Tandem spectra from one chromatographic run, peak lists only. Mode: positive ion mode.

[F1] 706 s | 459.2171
strong (> 30 %): 457.3461. medium (10–30 %): 123.0404. weak (≤ 10 %): 137.0548 138.0625 197.0768 237.1101 253.1011 329.1340 457.2734.

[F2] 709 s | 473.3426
strong (> 30 %): 473.3424. medium (10–30 %): 123.0406 209.0753 471.3324. weak (≤ 10 %): 193.0825 197.0764 251.0997 267.1168 339.1581.

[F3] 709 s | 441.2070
strong (> 30 %): 123.0400 124.0425 137.0555 179.0646 193.0827 197.0761 209.0766 223.0888 235.1286 237.1057 251.1228 295.1472 311.1450 439.2306.

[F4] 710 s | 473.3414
strong (> 30 %): 473.3443. medium (10–30 %): 181.0840. weak (≤ 10 %): 163.0714 193.0838 197.0780 209.0776 471.3200.

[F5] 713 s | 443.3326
strong (> 30 %): 443.3326. medium (10–30 %): 123.0406. weak (≤ 10 %): 121.0643 137.0541 181.0812 197.0737 209.0766 221.1120 237.1075 253.0976 255.1185 267.1174 295.1500 309.1261.

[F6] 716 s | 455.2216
strong (> 30 %): 123.0398 137.0552 163.0715 177.0849 179.0635 181.0782 193.0831 209.0777 235.1329 249.1091 293.1344 453.2094 453.2421 455.2246.

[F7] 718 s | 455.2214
strong (> 30 %): 123.0393 137.0548 165.0505 181.0832 193.0830 197.0748 209.0751 211.0899 237.1071 281.1339 453.2450.

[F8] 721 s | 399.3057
strong (> 30 %): 399.3058. medium (10–30 %): 123.0399. weak (≤ 10 %): 125.0234 163.0728 197.0801 209.0754 237.1094 397.2201.

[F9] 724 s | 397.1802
strong (> 30 %): 121.0643 123.0387 165.0506 184.1695 193.0829 197.0747 209.0776 223.0900 226.9468 237.1139 265.1008 267.1273 395.1613 395.2276.

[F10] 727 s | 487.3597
strong (> 30 %): 487.3612. medium (10–30 %): 123.0405. weak (≤ 10 %): 90.9766 149.0197 158.9617 185.8878 216.9216 221.1141 226.9498 251.1367 267.1555 485.3435.

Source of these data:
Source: Homo sapiens
MS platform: maXis
Sample: material: urine; treatment: storage in freezer for 3 months
Project: Urine Storage Study 5.16.22
